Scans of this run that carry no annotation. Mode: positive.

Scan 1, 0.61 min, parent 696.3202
**major (> 20 %)** 227.101
**moderate (5–20 %)** 228.104, 247.128, 249.083, 453.197

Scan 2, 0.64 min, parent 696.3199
**major (> 20 %)** 227.101
**moderate (5–20 %)** 228.104, 249.083, 453.197

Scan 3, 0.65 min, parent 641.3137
**major (> 20 %)** 143.116, 189.122, 227.101
**moderate (5–20 %)** 116.070, 132.101, 190.125, 228.104, 415.218
**minor (≤ 5 %)** 171.111

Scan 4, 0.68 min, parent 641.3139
**major (> 20 %)** 132.101, 143.116, 189.122, 227.100
**moderate (5–20 %)** 116.069, 171.112, 190.125, 228.103, 279.133, 315.152, 413.151, 413.189, 415.219
**minor (≤ 5 %)** 136.073, 281.146, 310.127

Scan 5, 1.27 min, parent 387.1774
**major (> 20 %)** 230.138, 307.164
**moderate (5–20 %)** 116.069, 164.106, 212.126, 242.100, 248.147, 355.185, 373.196
**minor (≤ 5 %)** 229.155

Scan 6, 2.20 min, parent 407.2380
**major (> 20 %)** 230.137, 323.196, 387.155, 405.165
**moderate (5–20 %)** 132.099, 150.090, 164.068, 164.107, 181.017, 206.083, 210.112, 212.127, 217.037, 235.048, 236.097, 237.100, 262.092, 270.096, 324.201, 329.147, 353.211, 371.218, 388.158
**minor (≤ 5 %)** 114.055, 128.107, 141.049, 142.051, 196.129, 216.096

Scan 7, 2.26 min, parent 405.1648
**major (> 20 %)** 323.195, 405.167
**moderate (5–20 %)** 158.094, 164.105, 230.138, 387.157, 388.162
**minor (≤ 5 %)** 127.033, 144.099, 170.095, 181.103, 212.125, 237.098, 254.094, 261.100, 298.123, 327.134, 371.215

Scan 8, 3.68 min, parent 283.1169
**major (> 20 %)** 141.054, 167.059, 185.070, 211.085, 223.085, 249.099, 267.111
**moderate (5–20 %)** 127.039, 140.050, 168.060, 169.075, 186.077, 193.077, 195.092, 206.083, 207.089, 208.099, 212.091, 213.063, 219.089, 221.106, 222.079, 224.089, 235.084, 236.091, 239.079, 247.084, 253.094, 265.099, 268.117
**minor (≤ 5 %)** 120.081, 143.065, 148.073, 181.082, 182.081, 281.158

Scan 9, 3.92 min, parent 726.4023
**major (> 20 %)** 397.244, 398.247
**moderate (5–20 %)** 211.144, 217.081, 300.190, 308.196, 330.164, 368.181
**minor (≤ 5 %)** 427.218, 726.403

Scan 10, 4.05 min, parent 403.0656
**major (> 20 %)** 271.059, 283.061, 313.070, 329.062, 403.067
**moderate (5–20 %)** 194.115, 242.058, 243.064, 270.052, 272.064, 295.060, 314.076, 324.132
**minor (≤ 5 %)** 170.093, 182.113, 267.063, 311.055, 341.063

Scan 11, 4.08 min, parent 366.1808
**major (> 20 %)** 366.181
**moderate (5–20 %)** 275.141, 276.144, 283.106
**minor (≤ 5 %)** 120.078, 127.038, 143.068, 164.106, 176.070, 185.068, 186.074, 193.074, 194.117, 207.063, 211.085, 212.083, 222.079, 223.138, 231.113, 234.109, 235.084, 238.104, 239.079, 246.102, 247.087, 247.110, 248.116, 249.126, 253.094, 259.123, 265.096, 269.120, 274.132, 284.113, 300.131, 323.195

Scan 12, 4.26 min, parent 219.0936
**major (> 20 %)** 84.081, 180.079, 205.076, 206.083, 207.088
**moderate (5–20 %)** 132.045, 148.108, 155.060, 167.075, 178.062, 181.081, 190.064, 191.060, 192.066, 193.075, 204.064, 216.068, 217.070

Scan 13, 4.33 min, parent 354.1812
**major (> 20 %)** 195.091, 207.088, 276.149, 285.122, 354.181
**moderate (5–20 %)** 86.096, 121.061, 126.055, 132.082, 149.061, 149.099, 152.066, 167.067, 175.036, 180.100, 194.106, 196.093, 204.089, 206.089, 208.092, 210.111, 211.087, 212.127, 214.082, 222.113, 223.083, 223.141, 225.100, 236.125, 237.104, 255.107, 267.110, 283.059, 286.128, 297.089, 336.172

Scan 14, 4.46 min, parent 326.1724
**major (> 20 %)** 237.102, 247.084, 251.080, 265.095, 275.080, 283.107, 293.089, 311.104, 326.173
**moderate (5–20 %)** 155.058, 163.038, 167.063, 169.075, 183.055, 193.073, 195.052, 206.081, 208.094, 209.070, 209.106, 211.048, 213.061, 219.092, 220.077, 221.069, 222.074, 223.085, 229.057, 235.085, 237.068, 239.081, 252.152, 283.064, 294.092, 312.106
**minor (≤ 5 %)** 221.099

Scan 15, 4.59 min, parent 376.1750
**major (> 20 %)** 190.121, 194.079, 376.174
**moderate (5–20 %)** 81.034, 114.054, 127.038, 193.048, 195.082, 208.130, 263.127, 272.128, 276.158, 280.154, 308.146
**minor (≤ 5 %)** 101.023, 134.058, 140.070, 183.101, 184.128, 191.127, 229.107

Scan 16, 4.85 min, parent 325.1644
**major (> 20 %)** 127.038, 183.101
**moderate (5–20 %)** 128.042, 141.055, 143.067, 323.175
**minor (≤ 5 %)** 184.104

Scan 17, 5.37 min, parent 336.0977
**major (> 20 %)** 205.075, 233.070, 251.081
**moderate (5–20 %)** 206.073, 234.073, 279.081
**minor (≤ 5 %)** 149.010

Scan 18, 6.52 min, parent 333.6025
**major (> 20 %)** 225.073, 239.070, 248.075
**moderate (5–20 %)** 149.057, 211.075, 218.064, 240.073
**minor (≤ 5 %)** 204.067, 234.077

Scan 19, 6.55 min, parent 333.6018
**major (> 20 %)** 225.072, 239.069, 248.075
**moderate (5–20 %)** 204.068, 211.073, 218.066
**minor (≤ 5 %)** 149.059

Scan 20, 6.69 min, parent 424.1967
**major (> 20 %)** 193.048, 279.120, 407.171
**moderate (5–20 %)** 149.021, 155.067, 194.051, 217.089, 261.116
**minor (≤ 5 %)** 111.043

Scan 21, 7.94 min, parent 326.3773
**major (> 20 %)** 186.223, 326.379
**minor (≤ 5 %)** 184.988

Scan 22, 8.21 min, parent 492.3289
**major (> 20 %)** 251.047, 307.108, 363.172, 364.175, 419.236
**moderate (5–20 %)** 252.048, 308.113, 420.240
**minor (≤ 5 %)** 365.179, 441.221, 475.294

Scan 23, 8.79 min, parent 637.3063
**major (> 20 %)** 337.025, 393.085, 525.182, 581.247, 582.246, 637.306
**moderate (5–20 %)** 147.117, 341.304, 394.089, 469.118, 526.184

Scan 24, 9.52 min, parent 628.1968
**major (> 20 %)** 223.062, 225.043, 285.009, 299.060, 355.069, 356.070, 359.027, 371.101
**moderate (5–20 %)** 73.046, 149.044, 167.057, 224.062, 226.042, 266.997, 281.051, 286.011, 287.009, 297.082, 300.061, 301.061, 341.015, 357.070, 360.030, 372.101, 373.084, 429.086, 430.087
**minor (≤ 5 %)** 207.031, 303.019, 361.025

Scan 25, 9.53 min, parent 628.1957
**major (> 20 %)** 223.063, 225.043, 285.008, 299.060, 355.070, 356.070, 359.028
**moderate (5–20 %)** 73.047, 149.045, 167.055, 224.063, 226.044, 266.997, 281.050, 286.008, 287.007, 297.080, 300.060, 301.059, 303.019, 341.016, 357.069, 360.031, 371.099, 372.100, 373.087, 429.087
**minor (≤ 5 %)** 207.033, 361.031, 431.086

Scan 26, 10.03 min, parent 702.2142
**major (> 20 %)** 223.062, 225.042, 285.009, 299.061, 355.070, 356.071, 357.068, 359.030, 371.102, 429.087
**moderate (5–20 %)** 149.043, 167.054, 224.065, 226.043, 266.997, 281.049, 286.009, 287.007, 297.080, 300.062, 301.059, 341.016, 360.028, 361.025, 372.105, 373.097, 430.087, 431.084, 445.118
**minor (≤ 5 %)** 73.046, 227.038, 601.512

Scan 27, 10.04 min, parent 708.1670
**major (> 20 %)** 357.065, 708.171
**moderate (5–20 %)** 223.063, 225.060, 284.814, 285.011, 287.007, 299.061, 300.060, 301.062, 302.066, 355.074, 356.069, 358.067, 359.067, 360.030, 361.023, 362.025, 372.109, 373.103, 432.078

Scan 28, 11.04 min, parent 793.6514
**major (> 20 %)** 793.656

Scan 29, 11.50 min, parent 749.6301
**major (> 20 %)** 749.626

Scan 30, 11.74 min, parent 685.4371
**major (> 20 %)** 685.436
**minor (≤ 5 %)** 683.451

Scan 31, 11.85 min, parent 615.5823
**major (> 20 %)** 615.581
**minor (≤ 5 %)** 176.064

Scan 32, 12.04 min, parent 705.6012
**major (> 20 %)** 705.601
**moderate (5–20 %)** 705.462, 705.795

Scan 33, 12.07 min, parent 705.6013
**major (> 20 %)** 705.600
**minor (≤ 5 %)** 475.289, 690.457

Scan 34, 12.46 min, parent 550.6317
**major (> 20 %)** 550.628
**moderate (5–20 %)** 176.065
**minor (≤ 5 %)** 90.977, 158.960

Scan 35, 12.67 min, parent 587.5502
**major (> 20 %)** 587.549
**moderate (5–20 %)** 176.066, 585.531

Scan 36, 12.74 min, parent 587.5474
**major (> 20 %)** 587.550
**moderate (5–20 %)** 176.063
**minor (≤ 5 %)** 184.977

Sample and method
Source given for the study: food metagenome
Acquired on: maXis
Study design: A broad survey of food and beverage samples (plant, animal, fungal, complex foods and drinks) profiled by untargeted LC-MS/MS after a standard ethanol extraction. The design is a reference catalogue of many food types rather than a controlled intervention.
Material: Soy_sauce
Method: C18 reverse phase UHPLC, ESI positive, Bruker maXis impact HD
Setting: liquid
Extract: ethanol-water (9:1)
Food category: food_source_plant
Dataset: GFOP - Food - Beverage - Data set 1
